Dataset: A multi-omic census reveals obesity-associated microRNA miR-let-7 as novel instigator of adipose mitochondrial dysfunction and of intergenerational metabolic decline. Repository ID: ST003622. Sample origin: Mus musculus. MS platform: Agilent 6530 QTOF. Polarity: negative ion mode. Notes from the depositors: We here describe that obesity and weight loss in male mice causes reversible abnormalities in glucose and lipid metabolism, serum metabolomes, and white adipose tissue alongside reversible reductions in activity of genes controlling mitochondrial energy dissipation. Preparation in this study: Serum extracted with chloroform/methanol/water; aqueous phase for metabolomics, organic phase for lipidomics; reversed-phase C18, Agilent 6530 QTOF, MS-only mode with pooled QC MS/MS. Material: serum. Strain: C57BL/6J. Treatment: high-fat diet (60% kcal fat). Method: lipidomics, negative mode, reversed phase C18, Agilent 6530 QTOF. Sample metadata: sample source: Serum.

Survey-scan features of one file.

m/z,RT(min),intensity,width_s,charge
367.029,13.56,1.2e3,7,-
325.189,13.56,1.5e3,7,-
478.996,13.56,1.3e3,17,-
651.003,13.56,1.1e3,5,-
594.983,13.56,1.1e3,2,-
633.306,13.56,1.1e3,3,-
101.022,13.57,1.9e3,2,-
353.209,13.57,1.2e3,4,-
529.001,13.58,2.7e3,6,-
505.000,13.58,1.9e3,45,-
422.131,13.58,1.6e3,6,-
341.115,13.58,1.5e3,3,-
203.105,13.58,1.3e3,58,-
239.002,13.58,1.2e3,4,-
445.994,13.58,1.2e3,12,-
321.005,13.59,3.5e3,54,-
142.119,13.60,1.3e3,6,-
422.997,13.60,1.2e3,3,-
422.135,13.61,1.5e3,15,-
958.984,13.61,1.5e3,18,-
800.026,13.61,1.2e3,20,-
1183.006,13.61,1.2e3,51,-
446.985,13.62,2.9e3,4,-
1080.977,13.62,1.2e3,4,-
520.971,13.63,2.1e3,30,-
308.002,13.63,2.1e3,12,-
261.137,13.63,1.3e3,11,-
793.021,13.63,1.2e3,6,-
627.216,13.63,1.2e3,9,-
301.009,13.64,1.3e3,8,-
337.237,13.64,1.2e3,8,-
261.142,13.64,1.1e3,9,-
523.003,13.65,2.1e3,24,-
364.982,13.66,3.4e3,152,-
311.170,13.66,1.9e3,39,-
322.987,13.66,1.3e3,8,-
233.035,13.66,1.3e3,19,-
101.021,13.66,1.6e3,3,-
581.395,13.66,1.2e3,62,-
353.213,13.66,1.2e3,7,-
1044.045,13.66,1.1e3,48,-
881.032,13.67,1.3e3,31,-
1080.988,13.67,1.2e3,8,-
464.138,13.68,1.7e3,13,-
309.178,13.68,1.4e3,14,-
181.075,13.68,1.1e3,3,-
94.986,13.68,1.1e3,28,-
949.019,13.69,1.5e3,4,-
363.254,13.69,1.3e3,26,-
253.035,13.70,2.1e3,28,-
389.293,13.70,1.8e3,84,-
327.113,13.70,1.2e3,12,-
282.979,13.70,2.4e3,124,-
146.972,13.70,1.3e3,7,-
465.020,13.70,1.2e3,7,-
195.088,13.70,1.2e3,5,-
748.963,13.70,1.1e3,19,-
385.175,13.70,1.1e3,9,-
447.022,13.71,3.4e3,6,-
977.018,13.71,1.3e3,20,-
793.012,13.71,1.2e3,7,-
306.222,13.71,1.1e3,26,-
139.010,13.72,1.5e3,9,-
676.986,13.72,1.2e3,3,-
155.033,13.73,1.7e3,16,-
568.997,13.74,1.2e3,24,-
363.136,13.74,1.1e3,4,-
1021.006,13.74,1.1e3,23,-
888.999,13.75,1.2e3,11,-
299.144,13.75,1.1e3,5,-
531.010,13.75,1.3e3,2,-
367.035,13.75,1.2e3,5,-
611.009,13.76,2.6e3,14,-
939.004,13.76,1.3e3,25,-
547.023,13.76,1.1e3,5,-
650.997,13.77,1.7e3,22,-
947.023,13.77,1.5e3,102,-
370.017,13.77,1.2e3,9,-
732.997,13.78,1.4e3,44,-
449.028,13.78,1.4e3,14,-
217.125,13.78,1.3e3,4,-
212.102,13.78,1.3e3,8,-
486.997,13.78,1.2e3,13,-
285.039,13.78,1.1e3,5,-
401.132,13.78,1.1e3,8,-
375.182,13.79,1.7e3,16,-
179.065,13.79,1.1e3,16,-
963.032,13.80,1.3e3,55,-
325.188,13.80,1.3e3,17,-
859.014,13.80,1.3e3,49,-
415.309,13.80,1.3e3,20,-
1031.008,13.80,1.2e3,12,-
101.002,13.80,2.5e3,17,-
423.122,13.80,1.2e3,3,-
449.022,13.81,1.3e3,5,-
1012.990,13.81,1.3e3,34,-
1177.780,13.81,1.1e3,36,-
353.213,13.83,1.2e3,19,-
337.237,13.83,1.1e3,22,-
915.013,13.84,1.8e3,102,-
